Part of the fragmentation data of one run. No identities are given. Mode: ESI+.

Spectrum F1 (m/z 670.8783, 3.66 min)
productMz: [89.0599,133.0845,144.0772,177.1106,177.1289,188.1003,210.1151,254.1499,592.5913,659.3817,659.8865,667.3643,667.8999,668.3210,668.3969,668.8977,669.3503,670.8764]
relInt: [0.316,0.234,0.223,0.096,0.101,0.136,0.093,0.115,0.065,0.177,0.150,0.129,0.458,0.089,0.435,0.195,0.069,1.000]

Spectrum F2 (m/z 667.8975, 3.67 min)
productMz: [89.0593,124.0770,133.0849,144.0749,146.0935,168.1055,177.1141,199.1248,221.1387,232.1298,265.1674,279.1432,608.3875,629.7375,656.8892,659.3971,659.8883,667.9019]
relInt: [1.000,0.189,0.994,0.231,0.109,0.130,0.535,0.205,0.101,0.103,0.136,0.082,0.084,0.086,0.101,0.101,0.143,0.369]

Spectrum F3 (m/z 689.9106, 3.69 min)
productMz: [89.0586,103.0378,133.0845,144.0758,166.0892,177.1101,178.1205,471.7897,591.9896,639.0190,679.4013,679.9321,681.3979,681.9117,686.2770,687.4515,687.9477,689.9063]
relInt: [0.913,0.103,0.483,0.146,0.363,0.249,0.220,0.101,0.138,0.114,0.149,0.170,0.191,0.363,0.130,0.292,0.446,1.000]

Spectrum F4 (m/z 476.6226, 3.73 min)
productMz: [80.0529,87.0426,89.0594,102.0698,111.0723,124.0791,131.0685,133.0854,134.0856,144.0778,146.0925,155.0984,166.0916,177.1120,178.1185,199.1285,221.1390,254.1451]
relInt: [0.148,0.077,1.000,0.191,0.082,0.250,0.093,0.976,0.113,0.145,0.134,0.356,0.078,0.566,0.078,0.122,0.222,0.105]

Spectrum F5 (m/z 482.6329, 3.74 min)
productMz: [80.0543,85.0693,89.0596,102.0673,103.0377,132.0779,133.0865,144.0746,146.0953,166.0906,168.1098,177.1107,188.1003,199.1266,210.1194,211.1022,221.1465,393.2125]
relInt: [0.339,0.089,0.891,0.131,0.173,0.079,1.000,0.127,0.163,0.236,0.101,0.256,0.236,0.359,0.109,0.103,0.165,0.083]

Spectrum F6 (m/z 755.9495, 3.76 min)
productMz: [81.0345,89.0599,133.0860,195.1330,320.1881,472.3805,507.2795,543.2947,565.6934,726.9451,740.6161,745.4591,745.7024,746.5251,747.4473,748.4463,749.3569,755.9518]
relInt: [0.243,0.248,0.486,0.174,0.170,0.179,0.165,0.174,0.174,0.170,0.188,0.216,0.197,0.179,0.179,0.229,0.161,1.000]

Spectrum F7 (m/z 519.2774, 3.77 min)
productMz: [89.0596,133.0846,166.0887,177.1076,188.1045,210.1145,221.1365,232.1303,243.1574,263.8030,276.1553,398.3334,481.3099,513.9822,516.9219,517.2532,517.3477,519.2755]
relInt: [0.133,0.230,0.090,0.057,0.056,0.082,0.106,0.158,0.052,0.070,0.092,0.049,0.061,0.056,0.051,0.053,0.072,1.000]

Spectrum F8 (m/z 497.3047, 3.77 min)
productMz: [80.0556,89.0577,124.0780,133.0844,144.0762,155.1003,166.0908,177.1125,188.1031,199.1213,210.1149,215.1247,218.0985,221.1396,239.1107,259.1515,310.1997,353.2328]
relInt: [0.259,0.925,0.276,1.000,0.293,0.362,0.276,0.867,0.474,0.348,0.297,0.853,0.130,0.259,0.177,0.195,0.140,0.133]

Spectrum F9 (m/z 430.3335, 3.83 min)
productMz: [128.0692,156.0440,158.1190,161.1343,162.1289,173.1303,185.0940,204.7673,247.1323,281.9700,303.1725,321.1062,343.0482,355.1519,358.1191,370.6696,427.3617,430.3340]
relInt: [0.078,0.046,0.056,0.126,0.048,0.105,0.069,0.051,0.061,0.050,0.051,0.050,0.048,0.051,0.054,0.072,0.050,1.000]

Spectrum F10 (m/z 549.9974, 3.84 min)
productMz: [80.0539,87.0464,89.0597,102.0675,124.0821,133.0854,144.0773,146.0947,155.0996,166.0917,168.1031,177.1110,188.0994,221.1366,243.1488,265.1489,547.2767,547.9561]
relInt: [0.373,0.164,0.684,0.292,0.240,1.000,0.144,0.314,0.236,0.186,0.101,0.754,0.128,0.186,0.140,0.121,0.151,0.104]

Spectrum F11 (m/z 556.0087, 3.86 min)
productMz: [89.0605,124.0803,133.0862,144.0743,155.0996,159.0553,159.1031,166.0872,177.1105,188.1056,221.1403,222.1441,232.1317,235.9979,244.1557,437.2267,547.2098,553.3321]
relInt: [0.463,0.130,1.000,0.266,0.220,0.138,0.138,0.305,0.783,0.299,0.257,0.124,0.218,0.141,0.119,0.119,0.130,0.178]

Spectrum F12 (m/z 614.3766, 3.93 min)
productMz: [80.0536,87.0451,89.0588,102.0693,124.0798,133.0853,149.0402,166.0907,177.1104,180.1012,204.1042,210.1167,243.1508,279.8366,315.1433,330.1494,547.0172,611.3307]
relInt: [0.306,0.197,0.620,0.136,0.219,1.000,0.158,0.167,0.275,0.214,0.139,0.169,0.164,0.169,0.144,0.133,0.133,0.206]

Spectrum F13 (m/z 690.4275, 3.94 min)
productMz: [133.0845,166.0774,177.1162,215.0990,215.1263,216.1392,254.1154,303.2121,316.1701,347.2092,394.2560,425.1569,469.9161,528.5826,574.3814,655.3948,673.4026,690.4208]
relInt: [0.323,0.128,0.131,0.189,0.929,0.155,0.125,0.115,0.148,0.138,0.118,0.189,0.118,0.158,0.115,0.162,0.226,1.000]

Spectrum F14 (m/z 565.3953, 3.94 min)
productMz: [116.0695,133.0884,168.9885,170.0846,189.0487,197.1302,209.1288,229.1454,243.1537,267.1025,276.1093,309.2192,337.1624,337.2515,346.1337,501.9982,563.3568,565.3943]
relInt: [0.040,0.036,0.032,0.030,0.031,0.035,0.057,0.042,0.031,0.034,0.030,0.030,0.032,0.041,0.031,0.031,0.123,1.000]

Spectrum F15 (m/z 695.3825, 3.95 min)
productMz: [89.0585,131.0782,157.1090,161.1160,211.9423,226.1908,254.0332,306.1379,336.8704,384.2118,473.1702,483.4106,564.5859,604.3628,611.2046,628.7247,648.2148,695.3890]
relInt: [0.134,0.118,0.061,0.067,0.059,0.063,0.061,0.065,0.065,0.065,0.065,0.075,0.079,0.061,0.079,0.063,0.063,1.000]

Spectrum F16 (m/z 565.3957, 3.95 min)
productMz: [124.0829,133.0874,165.1351,175.1198,185.1231,412.3256,423.1555,429.1130,434.9293,442.1804,494.3477,495.3734,529.3826,530.3513,562.3380,563.3477,563.3752,565.3932]
relInt: [0.049,0.051,0.046,0.080,0.068,0.057,0.067,0.047,0.047,0.055,0.073,0.047,0.082,0.047,0.057,0.082,0.078,1.000]

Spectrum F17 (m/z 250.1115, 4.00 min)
productMz: [101.0592,132.0948,134.0466,149.1344,151.1184,152.0554,167.0630,177.0061,182.0097,182.0500,183.0477,190.0898,191.1812,194.0524,223.0704,236.8817,250.1115]
relInt: [0.079,0.044,0.096,0.044,0.138,0.142,0.039,0.052,0.047,1.000,0.054,0.052,0.054,0.049,0.052,0.049,0.263]

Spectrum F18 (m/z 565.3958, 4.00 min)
productMz: [133.0865,175.1160,277.0915,277.1975,309.1277,316.8457,337.2529,353.2564,455.1269,464.6524,495.3174,500.0501,503.2243,526.2892,529.3841,547.3939,563.3333,565.3972]
relInt: [0.063,0.112,0.023,0.025,0.025,0.025,0.046,0.062,0.025,0.024,0.026,0.029,0.030,0.037,0.065,0.051,0.028,1.000]

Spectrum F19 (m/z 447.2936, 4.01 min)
productMz: [89.0604,128.0713,148.0744,159.1156,233.0285,243.9685,255.2108,271.2033,394.2368,394.7119,422.4774,428.3140,429.3195,430.3287,431.3315,436.2474,445.2229,447.2906]
relInt: [0.042,0.105,0.031,0.052,0.037,0.031,0.039,0.074,0.031,0.031,0.049,0.551,0.195,0.406,0.122,0.034,0.034,1.000]

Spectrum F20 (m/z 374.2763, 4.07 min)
productMz: [107.0860,121.1000,145.0995,159.1132,173.1311,185.1304,199.1485,213.1621,227.1815,241.1974,247.1714,261.1838,301.2199,313.2090,355.2617,356.2663,372.2528,374.2766]
relInt: [0.041,0.041,0.084,0.035,0.035,0.041,0.089,0.044,0.069,0.035,0.041,0.070,0.039,0.041,1.000,0.280,0.043,0.117]

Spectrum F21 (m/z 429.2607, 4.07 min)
productMz: [133.0840,171.1104,178.1551,287.0758,314.1925,321.1836,325.2039,353.2493,357.2729,361.1823,367.1645,372.6718,396.3327,413.3303,414.2266,427.1898,427.2628,429.2634]
relInt: [0.075,0.037,0.050,0.041,0.044,0.039,0.051,0.050,0.038,0.034,0.036,0.039,0.042,0.047,0.075,0.047,0.161,1.000]

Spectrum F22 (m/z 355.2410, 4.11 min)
productMz: [81.0733,125.0807,131.0855,147.1153,151.0036,159.1188,171.1202,181.0799,189.1152,199.1444,239.1778,255.1699,287.1999,295.2234,312.9120,316.6663,343.0346,353.2228]
relInt: [0.431,0.415,0.739,0.462,0.415,0.708,0.462,0.523,0.631,1.000,0.785,0.508,0.462,0.554,0.492,0.508,0.723,0.646]

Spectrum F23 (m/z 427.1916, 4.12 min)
productMz: [101.0638,121.1021,128.0816,139.1163,147.1161,165.1243,169.0877,173.1333,183.0984,268.1335,273.2242,367.0878,367.1671,368.1753,373.2649,408.0213,425.2351,427.1917]
relInt: [0.105,0.091,0.137,0.094,0.132,0.094,0.120,0.091,0.096,0.091,0.091,0.096,0.111,0.120,0.114,0.108,0.155,1.000]

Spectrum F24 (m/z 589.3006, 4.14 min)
productMz: [80.0548,199.1333,299.1396,333.1868,334.1910,343.1704,344.1752,346.1891,348.2047,392.2069,421.2263,462.2044,463.2083,464.2128,465.2263,466.2316,587.2858,589.3047]
relInt: [0.163,0.114,0.228,0.221,0.136,0.252,0.146,0.410,0.231,0.160,0.262,0.289,0.201,0.607,0.425,0.527,0.252,1.000]

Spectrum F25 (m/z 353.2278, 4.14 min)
productMz: [93.0700,95.0497,101.0593,114.0637,128.0659,143.0804,145.0980,147.1160,152.0560,157.1004,242.1072,245.1525,301.2196,306.1247,336.2251,344.6782,351.2205,353.2255]
relInt: [0.161,0.093,0.087,0.103,0.109,0.119,0.187,0.087,0.106,0.132,0.087,0.090,0.116,0.119,0.103,0.103,0.154,1.000]

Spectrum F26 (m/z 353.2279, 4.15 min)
productMz: [81.0704,145.1001,159.1071,184.2376,208.1260,211.1227,213.1618,215.1725,229.9384,235.1715,282.1497,286.1725,290.0102,293.9790,300.1473,319.9997,338.0021,353.2286]
relInt: [0.084,0.081,0.073,0.098,0.070,0.068,0.068,0.068,0.081,0.068,0.092,0.081,0.089,0.070,0.079,0.073,0.068,1.000]

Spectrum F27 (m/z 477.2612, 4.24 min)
productMz: [88.9922,143.0730,168.1035,184.0771,207.0777,227.1142,284.1997,285.1956,299.2186,309.2014,310.1788,328.1860,328.2161,345.2159,346.2257,438.2656,475.2826,477.2596]
relInt: [0.139,0.086,0.115,0.108,0.117,0.093,0.142,0.249,0.088,0.127,0.098,0.193,0.105,1.000,0.193,0.090,0.183,0.257]

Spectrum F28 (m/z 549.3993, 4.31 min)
productMz: [87.0425,89.0615,102.0654,133.0852,137.0670,158.0912,161.1312,168.1067,189.1984,343.1945,433.7455,476.4576,479.2242,530.9633,534.2875,547.3502,547.3909,549.4003]
relInt: [0.114,0.138,0.089,0.117,0.071,0.164,0.091,0.160,0.071,0.071,0.080,0.097,0.082,0.078,0.102,0.153,0.203,1.000]

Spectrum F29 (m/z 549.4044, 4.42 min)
productMz: [125.1298,147.1131,158.0937,175.1169,177.1116,197.0084,213.1655,255.0556,267.1462,321.2730,339.2595,410.7088,423.2996,481.2204,503.9860,532.3727,547.3863,549.4002]
relInt: [0.033,0.031,0.049,0.119,0.035,0.033,0.032,0.032,0.038,0.033,0.054,0.034,0.032,0.040,0.036,0.064,0.119,1.000]

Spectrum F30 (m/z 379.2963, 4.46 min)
productMz: [124.9793,147.0793,149.0477,203.1011,217.1247,245.1891,273.1882,288.2328,306.3569,308.2009,319.1455,344.2564,359.2663,361.2833,362.2809,376.9922,377.2285,379.2925]
relInt: [0.056,0.099,0.068,0.086,0.108,0.083,0.143,0.052,0.067,0.050,0.096,0.241,0.049,0.539,0.129,0.050,0.191,1.000]

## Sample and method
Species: Homo sapiens
Instrument: maXis impact HD
Sample: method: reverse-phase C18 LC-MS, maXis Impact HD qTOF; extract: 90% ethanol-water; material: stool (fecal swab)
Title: American Gut Phase 1 - Metabolomics
Accession: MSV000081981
